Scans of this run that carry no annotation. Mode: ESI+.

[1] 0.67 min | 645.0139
m/z 511.034, 1.00; 461.041, 0.80; 321.037, 0.76; 297.092, 0.69; 386.896, 0.69; 226.953, 0.67; 321.122, 0.62; 378.403, 0.62; 387.114, 0.60; 523.934, 0.60

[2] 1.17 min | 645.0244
m/z 537.982, 1.00; 431.163, 0.91; 538.822, 0.61; 518.764, 0.57; 468.849, 0.50; 518.676, 0.50; 530.770, 0.50; 450.818, 0.45; 628.298, 0.45; 643.012, 0.45

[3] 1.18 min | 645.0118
m/z 645.007, 1.00; 491.027, 0.69; 387.140, 0.53; 568.547, 0.52; 567.877, 0.48; 500.844, 0.47; 507.069, 0.47; 540.863, 0.45; 623.719, 0.44; 542.972, 0.42

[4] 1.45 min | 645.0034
m/z 452.853, 1.00; 252.017, 0.79; 541.291, 0.73; 505.865, 0.65; 384.010, 0.56; 330.005, 0.52; 246.218, 0.50; 289.137, 0.50; 410.861, 0.50; 599.046, 0.48

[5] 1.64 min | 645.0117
m/z 526.470, 1.00; 225.932, 0.86; 368.963, 0.75; 277.003, 0.72; 357.221, 0.72; 540.444, 0.72; 549.338, 0.72; 229.033, 0.69; 345.104, 0.69; 458.782, 0.67

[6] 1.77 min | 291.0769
m/z 289.089, 1.00; 231.084, 0.10; 177.043, 0.09; 133.016, 0.06; 163.026, 0.06; 195.052, 0.05; 228.784, 0.05; 268.061, 0.05; 248.867, 0.05; 256.049, 0.04

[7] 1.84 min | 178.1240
m/z 178.122, 1.00; 149.013, 0.18; 133.053, 0.13; 119.040, 0.12; 91.055, 0.11; 119.053, 0.10; 84.961, 0.10; 113.991, 0.07; 146.941, 0.06; 167.019, 0.05

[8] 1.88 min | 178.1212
m/z 178.122, 1.00; 91.053, 0.14; 119.052, 0.10; 96.934, 0.06; 112.992, 0.05; 149.008, 0.05; 137.953, 0.05; 130.998, 0.05; 118.915, 0.04; 120.932, 0.04

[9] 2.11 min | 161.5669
m/z 126.043, 1.00; 139.053, 0.99; 104.030, 0.71; 148.061, 0.66; 95.032, 0.60; 113.032, 0.42; 140.043, 0.41; 145.013, 0.38; 120.077, 0.27; 144.001, 0.27

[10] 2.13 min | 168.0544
m/z 168.054, 1.00; 148.058, 0.15; 84.959, 0.10; 139.052, 0.09; 126.041, 0.09; 133.019, 0.05; 155.046, 0.05; 140.009, 0.05; 120.982, 0.04; 126.973, 0.04

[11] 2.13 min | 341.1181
m/z 341.119, 1.00; 301.124, 0.15; 295.097, 0.06; 313.112, 0.05; 237.066, 0.05; 283.170, 0.05; 162.057, 0.05; 273.125, 0.05; 176.938, 0.04; 323.159, 0.04

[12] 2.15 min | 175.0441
m/z 175.045, 1.00; 146.042, 0.46; 155.045, 0.25; 132.955, 0.06; 155.022, 0.05; 133.032, 0.04; 149.031, 0.04; 114.969, 0.04; 125.001, 0.04; 126.042, 0.04

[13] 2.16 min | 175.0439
m/z 175.045, 1.00; 155.047, 0.28; 146.042, 0.28; 126.043, 0.10; 163.024, 0.04; 113.034, 0.04; 133.032, 0.04; 100.986, 0.04; 155.020, 0.03; 173.021, 0.02

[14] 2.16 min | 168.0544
m/z 168.054, 1.00; 139.051, 0.15; 126.044, 0.12; 84.961, 0.11; 113.035, 0.09; 155.043, 0.07; 148.054, 0.05; 149.012, 0.05; 146.041, 0.04; 144.960, 0.04

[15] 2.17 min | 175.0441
m/z 175.043, 1.00; 155.046, 0.33; 146.042, 0.16; 91.022, 0.07; 133.037, 0.06; 150.022, 0.04; 111.020, 0.04; 146.098, 0.04; 137.035, 0.04; 129.033, 0.04

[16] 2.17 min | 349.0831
m/z 349.083, 1.00; 195.056, 0.16; 221.063, 0.12; 207.057, 0.10; 291.076, 0.10; 251.079, 0.09; 133.017, 0.09; 79.961, 0.08; 233.083, 0.07; 142.977, 0.06

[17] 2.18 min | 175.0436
m/z 175.043, 1.00; 146.040, 0.17; 155.050, 0.17; 133.034, 0.08; 153.094, 0.04; 81.072, 0.04; 125.000, 0.04; 126.043, 0.04; 111.965, 0.04; 113.033, 0.03

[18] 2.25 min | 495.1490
m/z 495.152, 1.00; 283.102, 0.15; 376.257, 0.13; 464.207, 0.12; 261.149, 0.11; 181.113, 0.10; 310.109, 0.10; 427.107, 0.10; 177.049, 0.09; 333.026, 0.09

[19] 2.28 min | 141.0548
m/z 141.053, 1.00; 85.941, 0.11; 115.974, 0.08; 116.967, 0.07; 131.975, 0.05

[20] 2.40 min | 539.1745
m/z 539.181, 1.00; 335.117, 0.06; 437.232, 0.06; 526.254, 0.06; 407.054, 0.06; 283.122, 0.06; 467.070, 0.06; 490.188, 0.05; 366.031, 0.05; 414.186, 0.05

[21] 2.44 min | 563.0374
m/z 293.014, 1.00; 294.017, 0.26; 271.030, 0.11; 311.035, 0.10; 257.075, 0.08; 295.014, 0.07; 503.933, 0.07; 436.233, 0.07; 493.565, 0.06; 147.047, 0.06

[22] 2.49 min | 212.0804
m/z 212.081, 1.00; 183.078, 0.20; 161.063, 0.12; 146.042, 0.07; 207.053, 0.05; 174.072, 0.05; 139.051, 0.04; 155.044, 0.03; 162.071, 0.03; 148.057, 0.03

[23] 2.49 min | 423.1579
m/z 421.167, 1.00; 423.157, 0.41; 363.163, 0.19; 305.160, 0.04

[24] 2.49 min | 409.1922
m/z 407.189, 1.00; 349.183, 0.12; 409.194, 0.05

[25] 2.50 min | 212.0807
m/z 212.081, 1.00; 139.052, 0.17; 161.064, 0.16; 183.078, 0.12; 168.053, 0.07; 148.060, 0.07; 152.061, 0.07; 163.054, 0.04; 207.055, 0.04; 189.050, 0.03

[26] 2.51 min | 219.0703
m/z 219.071, 1.00; 190.069, 0.41; 168.055, 0.20; 161.063, 0.16; 181.061, 0.16; 159.052, 0.14; 139.049, 0.11; 146.044, 0.11; 155.046, 0.08; 133.032, 0.07

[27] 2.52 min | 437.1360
m/z 437.136, 1.00; 379.127, 0.25; 335.143, 0.07; 177.044, 0.07; 221.064, 0.06; 277.093, 0.04; 239.080, 0.04; 251.075, 0.04; 159.034, 0.04; 265.099, 0.04

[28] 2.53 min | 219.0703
m/z 219.070, 1.00; 190.068, 0.44; 168.054, 0.25; 161.066, 0.15; 181.061, 0.11; 155.044, 0.10; 177.042, 0.10; 100.012, 0.08; 176.046, 0.08; 87.045, 0.07

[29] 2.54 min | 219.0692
m/z 219.071, 1.00; 161.066, 0.59; 190.068, 0.49; 146.048, 0.13; 125.024, 0.12; 126.038, 0.11; 159.075, 0.11; 145.022, 0.10; 139.051, 0.09; 148.054, 0.09

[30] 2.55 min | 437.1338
m/z 437.137, 1.00; 435.223, 0.41; 379.124, 0.20; 363.168, 0.15; 313.001, 0.12; 349.180, 0.12; 315.108, 0.11; 159.078, 0.10; 292.974, 0.10; 340.233, 0.10

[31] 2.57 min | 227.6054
m/z 205.090, 1.00; 163.030, 0.51; 207.055, 0.51; 189.044, 0.42; 183.076, 0.33; 145.017, 0.21; 161.067, 0.15; 181.033, 0.11; 206.098, 0.11; 148.058, 0.11

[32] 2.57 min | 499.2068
m/z 453.202, 1.00; 497.258, 0.31; 207.052, 0.28; 454.202, 0.11; 233.069, 0.10; 251.085, 0.08; 277.094, 0.07; 479.254, 0.07; 213.047, 0.05; 438.234, 0.05

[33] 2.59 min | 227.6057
m/z 205.091, 1.00; 183.079, 0.40; 161.066, 0.34; 207.055, 0.32; 163.026, 0.23; 196.092, 0.14; 139.051, 0.11; 225.064, 0.10; 189.042, 0.09; 174.083, 0.08

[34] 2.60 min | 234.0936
m/z 234.094, 1.00; 205.091, 0.31; 183.078, 0.17; 161.063, 0.16; 139.055, 0.10; 181.040, 0.08; 174.074, 0.08; 146.041, 0.06; 207.053, 0.05; 177.044, 0.04

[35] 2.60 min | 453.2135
m/z 451.215, 1.00; 393.210, 0.13; 453.218, 0.06

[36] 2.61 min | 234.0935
m/z 234.094, 1.00; 205.090, 0.26; 161.063, 0.23; 183.078, 0.23; 139.051, 0.21; 207.052, 0.11; 174.074, 0.10; 189.044, 0.08; 212.082, 0.07; 152.061, 0.07

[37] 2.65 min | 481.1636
m/z 481.162, 1.00; 423.155, 0.10; 479.249, 0.07; 251.080, 0.05; 221.068, 0.05; 277.099, 0.04; 443.058, 0.04; 163.032, 0.03; 447.888, 0.03; 177.105, 0.03

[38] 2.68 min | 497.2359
m/z 497.235, 1.00; 495.242, 0.33; 437.225, 0.04; 422.686, 0.02; 189.838, 0.02; 479.238, 0.02; 229.799, 0.02; 339.124, 0.02; 232.980, 0.02; 411.651, 0.02

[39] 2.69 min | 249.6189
m/z 227.104, 1.00; 183.078, 0.29; 205.090, 0.29; 163.027, 0.27; 161.067, 0.22; 207.052, 0.20; 233.069, 0.16; 145.021, 0.12; 206.097, 0.10; 189.048, 0.10

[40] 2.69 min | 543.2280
m/z 497.226, 1.00; 541.285, 0.22; 498.229, 0.18; 453.201, 0.15; 207.052, 0.13; 189.043, 0.12; 233.067, 0.11; 277.098, 0.10; 251.082, 0.09; 295.103, 0.07

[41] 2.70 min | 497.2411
m/z 495.241, 1.00; 437.237, 0.14; 497.242, 0.07

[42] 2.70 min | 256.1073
m/z 256.108, 1.00; 183.077, 0.32; 207.055, 0.18; 205.091, 0.13; 168.054, 0.10; 161.063, 0.08; 148.058, 0.08; 227.101, 0.06; 174.074, 0.05; 163.028, 0.05

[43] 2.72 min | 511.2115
m/z 509.219, 1.00; 511.213, 0.64; 451.216, 0.20; 452.225, 0.06; 393.209, 0.05; 221.069, 0.04

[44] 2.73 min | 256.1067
m/z 256.109, 1.00; 183.078, 0.33; 227.103, 0.32; 205.090, 0.17; 146.042, 0.14; 161.066, 0.13; 174.073, 0.12; 168.053, 0.12; 207.054, 0.11; 251.079, 0.10

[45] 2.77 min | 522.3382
m/z 503.306, 1.00; 520.333, 0.93; 89.060, 0.44; 133.086, 0.43; 177.112, 0.21; 504.309, 0.20; 221.138, 0.06; 522.336, 0.05; 505.312, 0.04; 134.089, 0.04

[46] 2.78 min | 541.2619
m/z 541.262, 1.00; 539.271, 0.03; 538.272, 0.02; 163.026, 0.01; 297.127, 0.01; 498.497, 0.01; 364.083, 0.01; 375.988, 0.01; 261.020, 0.01; 219.135, 0.01

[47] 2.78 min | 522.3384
m/z 503.306, 1.00; 520.333, 0.91; 133.086, 0.48; 89.060, 0.46; 504.309, 0.21; 177.112, 0.20; 221.138, 0.07; 505.311, 0.05; 522.339, 0.05; 87.044, 0.04

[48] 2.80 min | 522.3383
m/z 503.306, 1.00; 520.333, 0.99; 133.086, 0.50; 89.060, 0.46; 177.112, 0.22; 504.309, 0.21; 221.138, 0.06; 522.337, 0.06; 505.313, 0.05; 134.089, 0.04

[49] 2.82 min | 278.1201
m/z 278.120, 1.00; 227.103, 0.17; 183.076, 0.12; 168.053, 0.12; 205.094, 0.11; 161.067, 0.09; 256.110, 0.08; 249.121, 0.08; 251.079, 0.08; 203.072, 0.07

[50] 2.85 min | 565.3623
m/z 547.332, 1.00; 133.086, 0.44; 565.362, 0.43; 89.060, 0.39; 548.335, 0.27; 177.112, 0.21; 221.138, 0.07; 549.339, 0.05; 309.191, 0.04; 265.163, 0.03

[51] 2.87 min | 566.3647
m/z 564.358, 1.00; 547.332, 0.64; 133.085, 0.28; 89.060, 0.24; 548.335, 0.16; 177.111, 0.12; 566.364, 0.06; 221.138, 0.05; 549.338, 0.04

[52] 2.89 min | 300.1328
m/z 300.132, 1.00; 146.041, 0.19; 233.070, 0.13; 207.051, 0.12; 168.055, 0.12; 227.104, 0.10; 161.068, 0.09; 174.073, 0.08; 181.063, 0.08; 139.050, 0.08

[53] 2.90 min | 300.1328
m/z 300.133, 1.00; 249.117, 0.20; 181.063, 0.18; 168.056, 0.16; 146.044, 0.16; 227.105, 0.15; 205.091, 0.13; 277.097, 0.12; 174.074, 0.11; 203.075, 0.11

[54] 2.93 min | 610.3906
m/z 608.385, 1.00; 591.359, 0.43; 133.086, 0.32; 89.060, 0.32; 592.363, 0.11; 177.112, 0.11; 610.391, 0.06; 221.138, 0.03; 87.044, 0.03

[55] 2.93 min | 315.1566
m/z 315.156, 1.00; 207.054, 0.11; 293.144, 0.10; 251.079, 0.07; 277.096, 0.07; 189.044, 0.06; 89.059, 0.06; 133.085, 0.05; 218.098, 0.05; 144.074, 0.04

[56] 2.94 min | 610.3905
m/z 608.385, 1.00; 591.359, 0.44; 133.085, 0.23; 89.060, 0.20; 592.362, 0.13; 177.112, 0.10; 610.390, 0.07

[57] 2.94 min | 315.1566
m/z 315.156, 1.00; 293.147, 0.09; 251.080, 0.09; 133.085, 0.07; 207.054, 0.07; 233.073, 0.06; 277.094, 0.05; 271.135, 0.05; 163.031, 0.05; 218.098, 0.04

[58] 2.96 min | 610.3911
m/z 608.385, 1.00; 591.359, 0.40; 133.085, 0.37; 89.060, 0.31; 177.111, 0.14; 592.362, 0.12; 610.391, 0.06; 87.044, 0.03; 221.138, 0.03

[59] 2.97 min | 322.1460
m/z 322.148, 1.00; 168.057, 0.12; 146.043, 0.12; 103.037, 0.10; 181.058, 0.10; 207.053, 0.08; 196.088, 0.07; 240.113, 0.07; 203.075, 0.07; 183.079, 0.07

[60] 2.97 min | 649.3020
m/z 649.301, 1.00; 133.086, 0.03; 131.003, 0.02; 388.944, 0.02; 459.834, 0.02; 635.385, 0.02; 647.132, 0.02; 496.909, 0.01; 646.301, 0.01; 628.767, 0.01

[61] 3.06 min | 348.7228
m/z 133.086, 1.00; 89.060, 0.92; 177.112, 0.38; 221.139, 0.20; 155.100, 0.18; 340.211, 0.16; 124.080, 0.15; 102.068, 0.15; 199.125, 0.12; 347.166, 0.12

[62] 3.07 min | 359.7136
m/z 89.059, 1.00; 133.085, 0.76; 166.090, 0.51; 188.104, 0.43; 177.112, 0.43; 144.078, 0.30; 210.119, 0.28; 351.202, 0.22; 221.138, 0.22; 337.173, 0.18

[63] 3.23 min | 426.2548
m/z 133.086, 1.00; 89.060, 0.97; 188.103, 0.53; 417.240, 0.51; 254.142, 0.36; 177.111, 0.36; 210.116, 0.32; 166.091, 0.29; 415.264, 0.26; 221.137, 0.24

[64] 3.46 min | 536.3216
m/z 133.086, 1.00; 89.059, 0.99; 177.112, 0.55; 221.138, 0.46; 527.311, 0.30; 155.098, 0.23; 527.805, 0.22; 525.340, 0.22; 524.823, 0.21; 536.316, 0.17

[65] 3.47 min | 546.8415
m/z 89.059, 1.00; 133.085, 0.98; 177.113, 0.52; 221.139, 0.45; 545.289, 0.41; 199.128, 0.19; 87.045, 0.18; 546.840, 0.18; 538.325, 0.17; 254.143, 0.16

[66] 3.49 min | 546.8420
m/z 89.060, 1.00; 133.085, 0.96; 177.113, 0.57; 545.286, 0.40; 221.137, 0.39; 199.125, 0.28; 243.153, 0.23; 265.165, 0.19; 538.340, 0.15; 155.097, 0.12

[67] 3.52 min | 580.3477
m/z 133.085, 1.00; 89.060, 0.80; 568.855, 0.56; 177.111, 0.51; 571.335, 0.38; 580.340, 0.29; 577.366, 0.27; 577.876, 0.26; 571.837, 0.22; 569.360, 0.19

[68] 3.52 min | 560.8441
m/z 133.086, 1.00; 89.060, 0.74; 177.113, 0.57; 155.099, 0.42; 221.138, 0.41; 243.154, 0.17; 554.334, 0.15; 80.055, 0.15; 103.038, 0.12; 553.826, 0.11

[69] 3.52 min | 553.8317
m/z 133.084, 1.00; 103.039, 0.93; 89.061, 0.59; 546.841, 0.45; 547.839, 0.45; 177.111, 0.44; 552.273, 0.38; 221.137, 0.37; 124.082, 0.21; 252.166, 0.21

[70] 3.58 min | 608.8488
m/z 133.086, 1.00; 89.060, 0.76; 103.040, 0.51; 597.855, 0.39; 606.368, 0.37; 177.110, 0.27; 199.124, 0.16; 175.095, 0.16; 265.161, 0.15; 601.336, 0.14

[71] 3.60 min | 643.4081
m/z 643.408, 1.00; 89.059, 0.71; 133.086, 0.59; 634.896, 0.54; 177.112, 0.33; 635.395, 0.32; 637.371, 0.23; 635.895, 0.22; 295.691, 0.15; 221.138, 0.12

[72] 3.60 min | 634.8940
m/z 133.085, 1.00; 89.059, 0.71; 177.113, 0.47; 633.339, 0.35; 221.139, 0.23; 634.897, 0.17; 631.867, 0.15; 87.043, 0.14; 631.358, 0.14; 243.146, 0.11

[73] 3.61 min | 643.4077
m/z 643.410, 1.00; 133.087, 0.76; 634.888, 0.56; 89.060, 0.51; 635.393, 0.37; 177.111, 0.32; 637.375, 0.20; 637.872, 0.13; 87.045, 0.12; 221.137, 0.12

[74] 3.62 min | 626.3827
m/z 623.031, 1.00; 133.087, 0.40; 89.060, 0.37; 624.036, 0.35; 177.111, 0.22; 103.040, 0.18; 243.153, 0.16; 245.935, 0.16; 615.368, 0.13; 622.902, 0.10

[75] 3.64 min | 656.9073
m/z 89.059, 1.00; 133.085, 0.92; 655.353, 0.34; 177.109, 0.25; 221.138, 0.23; 653.374, 0.21; 131.068, 0.20; 124.082, 0.19; 295.697, 0.19; 653.876, 0.14

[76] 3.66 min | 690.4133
m/z 89.060, 1.00; 133.085, 0.97; 687.431, 0.91; 690.417, 0.74; 177.112, 0.61; 687.934, 0.57; 678.914, 0.55; 688.438, 0.43; 679.432, 0.32; 221.139, 0.20

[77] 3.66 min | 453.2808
m/z 133.085, 1.00; 89.059, 0.69; 177.114, 0.59; 155.100, 0.41; 199.123, 0.26; 265.161, 0.19; 124.080, 0.17; 188.107, 0.17; 166.090, 0.16; 221.138, 0.15

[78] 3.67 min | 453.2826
m/z 133.085, 1.00; 89.058, 0.87; 177.112, 0.46; 155.100, 0.33; 221.138, 0.28; 212.126, 0.25; 124.081, 0.22; 243.147, 0.21; 451.221, 0.19; 199.124, 0.16

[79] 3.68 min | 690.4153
m/z 133.086, 1.00; 89.061, 0.86; 678.919, 0.59; 687.431, 0.59; 690.418, 0.53; 177.110, 0.48; 687.936, 0.43; 688.446, 0.38; 221.135, 0.28; 124.082, 0.25

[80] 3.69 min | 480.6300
m/z 89.060, 1.00; 133.087, 0.93; 177.109, 0.64; 221.137, 0.54; 188.103, 0.50; 144.078, 0.37; 166.092, 0.33; 210.116, 0.26; 475.291, 0.25; 199.123, 0.24

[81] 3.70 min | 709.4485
m/z 709.452, 1.00; 700.934, 0.45; 89.061, 0.39; 133.083, 0.30; 177.112, 0.26; 701.448, 0.19; 87.044, 0.16; 144.077, 0.10; 707.399, 0.09; 702.436, 0.09

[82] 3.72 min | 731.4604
m/z 731.464, 1.00; 89.059, 0.62; 133.085, 0.62; 177.113, 0.44; 722.954, 0.35; 723.444, 0.24; 166.091, 0.24; 243.155, 0.18; 725.414, 0.15; 724.447, 0.14

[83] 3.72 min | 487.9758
m/z 89.060, 1.00; 177.113, 0.63; 133.085, 0.61; 102.068, 0.23; 166.089, 0.18; 155.102, 0.15; 221.141, 0.13; 188.103, 0.13; 254.140, 0.13; 175.089, 0.11

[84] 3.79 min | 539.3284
m/z 133.085, 1.00; 89.061, 0.92; 177.113, 0.65; 166.090, 0.52; 215.129, 0.50; 144.078, 0.31; 155.098, 0.26; 124.080, 0.25; 265.170, 0.22; 221.138, 0.22

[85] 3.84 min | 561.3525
m/z 89.061, 1.00; 177.112, 0.92; 133.085, 0.83; 166.089, 0.37; 168.106, 0.29; 215.129, 0.29; 144.077, 0.27; 155.100, 0.27; 221.142, 0.27; 124.080, 0.25

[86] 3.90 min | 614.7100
m/z 133.085, 1.00; 89.059, 0.80; 177.114, 0.57; 80.054, 0.20; 124.079, 0.18; 131.068, 0.17; 607.355, 0.16; 215.124, 0.14; 221.141, 0.14; 146.092, 0.14

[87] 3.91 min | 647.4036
m/z 215.128, 1.00; 89.062, 0.17; 629.378, 0.16; 259.154, 0.15; 303.185, 0.13; 216.128, 0.12; 133.087, 0.09; 177.109, 0.09; 348.199, 0.08; 629.005, 0.07

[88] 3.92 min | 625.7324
m/z 622.029, 1.00; 623.031, 0.55; 540.006, 0.17; 133.084, 0.15; 89.060, 0.14; 624.036, 0.11; 177.112, 0.10; 247.934, 0.09; 289.943, 0.08; 455.988, 0.08

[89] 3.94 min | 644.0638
m/z 89.061, 1.00; 133.085, 0.78; 177.110, 0.57; 232.127, 0.27; 87.046, 0.21; 492.248, 0.18; 80.053, 0.17; 641.059, 0.15; 641.399, 0.15; 103.038, 0.15

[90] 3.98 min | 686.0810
m/z 133.087, 1.00; 89.059, 0.67; 177.111, 0.26; 166.089, 0.21; 134.087, 0.20; 409.274, 0.18; 375.199, 0.17; 354.223, 0.17; 117.091, 0.16; 477.216, 0.16

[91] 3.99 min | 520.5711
m/z 89.061, 1.00; 177.112, 0.41; 188.104, 0.33; 102.068, 0.24; 144.077, 0.24; 463.257, 0.23; 133.085, 0.22; 210.118, 0.21; 134.088, 0.20; 160.109, 0.20

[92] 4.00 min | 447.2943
m/z 447.293, 1.00; 428.319, 0.50; 429.324, 0.17; 128.072, 0.09; 413.309, 0.08; 164.031, 0.07; 234.150, 0.06; 218.100, 0.06; 133.083, 0.05; 369.126, 0.05

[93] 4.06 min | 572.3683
m/z 89.061, 1.00; 177.111, 0.89; 133.086, 0.75; 131.070, 0.50; 229.146, 0.43; 80.055, 0.41; 155.102, 0.38; 221.140, 0.37; 199.125, 0.37; 166.086, 0.36

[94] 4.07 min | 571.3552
m/z 133.085, 1.00; 89.059, 0.34; 124.082, 0.22; 102.068, 0.18; 177.113, 0.17; 146.095, 0.16; 208.133, 0.16; 229.142, 0.14; 210.120, 0.12; 263.149, 0.12

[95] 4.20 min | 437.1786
m/z 437.181, 1.00; 377.158, 0.25; 325.082, 0.17; 175.117, 0.15; 235.136, 0.12; 343.038, 0.10; 176.102, 0.09; 344.137, 0.09; 196.976, 0.09; 157.096, 0.08

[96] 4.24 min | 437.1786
m/z 377.162, 1.00; 175.107, 0.20; 91.053, 0.19; 129.066, 0.18; 169.125, 0.17; 345.154, 0.15; 297.193, 0.14; 227.172, 0.14; 393.731, 0.14; 239.099, 0.12

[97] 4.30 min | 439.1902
m/z 439.188, 1.00; 380.181, 0.17; 379.174, 0.15; 119.084, 0.11; 437.178, 0.10; 242.110, 0.09; 175.120, 0.09; 381.145, 0.09; 399.168, 0.09; 437.237, 0.08

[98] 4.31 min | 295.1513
m/z 295.148, 1.00; 135.115, 0.15; 175.109, 0.14; 153.128, 0.10; 213.145, 0.08; 235.135, 0.08; 293.137, 0.08; 107.968, 0.08; 155.115, 0.08; 83.048, 0.08

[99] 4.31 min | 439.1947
m/z 437.178, 1.00; 381.179, 0.64; 379.168, 0.63; 399.163, 0.54; 147.077, 0.41; 326.167, 0.36; 136.932, 0.32; 384.093, 0.32; 380.178, 0.31; 164.984, 0.30

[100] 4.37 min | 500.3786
m/z 483.352, 1.00; 175.134, 0.76; 117.090, 0.69; 233.176, 0.46; 251.189, 0.20; 497.199, 0.20; 297.120, 0.19; 498.264, 0.17; 312.881, 0.16; 484.356, 0.15

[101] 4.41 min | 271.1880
m/z 271.190, 1.00; 253.243, 0.13; 97.067, 0.10; 199.163, 0.10; 262.112, 0.09; 247.048, 0.09; 145.074, 0.08; 219.173, 0.08; 207.038, 0.07; 246.853, 0.07

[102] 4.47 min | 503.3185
m/z 503.319, 1.00; 105.074, 0.19; 485.058, 0.13; 369.238, 0.13; 419.171, 0.12; 350.991, 0.12; 157.102, 0.11; 482.113, 0.11; 141.072, 0.10; 107.067, 0.10

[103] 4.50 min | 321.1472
m/z 321.144, 1.00; 274.181, 0.11; 214.956, 0.09; 261.101, 0.09; 291.147, 0.08; 183.150, 0.08; 235.813, 0.08; 174.090, 0.08; 200.115, 0.08; 259.128, 0.07

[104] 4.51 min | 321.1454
m/z 321.145, 1.00; 195.021, 0.07; 83.084, 0.06; 263.154, 0.06; 163.153, 0.06; 165.129, 0.05; 179.014, 0.04; 141.128, 0.04; 204.124, 0.04; 304.198, 0.04

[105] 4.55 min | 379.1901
m/z 177.126, 1.00; 319.143, 0.81; 237.145, 0.74; 343.126, 0.46; 320.155, 0.37; 321.173, 0.35; 121.100, 0.34; 261.154, 0.33; 178.133, 0.31; 361.182, 0.31

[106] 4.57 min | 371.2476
m/z 177.122, 1.00; 322.246, 0.77; 237.144, 0.66; 328.203, 0.60; 298.014, 0.57; 174.092, 0.55; 369.195, 0.55; 105.067, 0.53; 206.991, 0.53; 354.247, 0.51

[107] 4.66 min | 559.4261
m/z 541.406, 1.00; 117.092, 0.86; 118.100, 0.28; 359.765, 0.20; 234.170, 0.20; 542.415, 0.20; 553.253, 0.20; 341.254, 0.19; 425.309, 0.18; 557.312, 0.18

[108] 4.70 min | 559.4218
m/z 541.393, 1.00; 233.172, 0.92; 117.089, 0.64; 559.426, 0.50; 175.133, 0.44; 542.413, 0.43; 175.114, 0.26; 465.343, 0.22; 369.126, 0.21; 557.292, 0.20

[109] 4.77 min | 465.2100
m/z 465.204, 1.00; 325.200, 0.22; 285.143, 0.16; 405.192, 0.15; 140.030, 0.13; 389.141, 0.12; 146.104, 0.12; 460.269, 0.11; 133.100, 0.11; 175.025, 0.11

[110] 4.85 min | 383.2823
m/z 171.138, 1.00; 365.252, 0.10; 172.139, 0.09; 171.109, 0.05; 366.236, 0.05; 321.173, 0.03

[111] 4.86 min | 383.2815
m/z 171.137, 1.00; 172.142, 0.14; 365.255, 0.11; 381.199, 0.05; 89.058, 0.04

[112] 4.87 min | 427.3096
m/z 171.138, 1.00; 409.279, 0.17; 172.139, 0.15; 410.279, 0.05

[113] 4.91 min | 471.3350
m/z 171.138, 1.00; 453.308, 0.15; 172.142, 0.10; 469.202, 0.05; 454.314, 0.05; 89.058, 0.03

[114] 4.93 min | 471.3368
m/z 171.138, 1.00; 453.307, 0.16; 172.140, 0.13; 454.317, 0.06; 133.086, 0.05; 471.341, 0.05; 469.213, 0.04; 469.238, 0.04; 455.300, 0.04; 173.143, 0.03

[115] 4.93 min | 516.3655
m/z 171.138, 1.00; 514.360, 0.27; 497.332, 0.21; 172.141, 0.12; 133.086, 0.05; 177.109, 0.04; 89.060, 0.04

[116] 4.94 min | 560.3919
m/z 171.138, 1.00; 558.384, 0.48; 541.357, 0.21; 172.141, 0.12; 542.364, 0.07; 133.088, 0.07; 89.060, 0.05; 560.393, 0.04

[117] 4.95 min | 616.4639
m/z 616.469, 1.00; 393.974, 0.44; 613.293, 0.43; 243.941, 0.42; 245.939, 0.42; 600.446, 0.42; 331.945, 0.39; 475.998, 0.36; 349.971, 0.35; 599.446, 0.34

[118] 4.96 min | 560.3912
m/z 171.138, 1.00; 558.384, 0.34; 541.359, 0.21; 172.140, 0.13; 542.362, 0.06; 89.061, 0.06; 133.087, 0.04; 177.108, 0.04; 560.385, 0.03

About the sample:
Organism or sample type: Homo sapiens
Mass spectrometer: maXis
Study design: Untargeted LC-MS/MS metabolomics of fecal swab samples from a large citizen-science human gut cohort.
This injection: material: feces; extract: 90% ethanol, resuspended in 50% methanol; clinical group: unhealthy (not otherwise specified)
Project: AmericanGut3K dataset
Keywords: Fecal
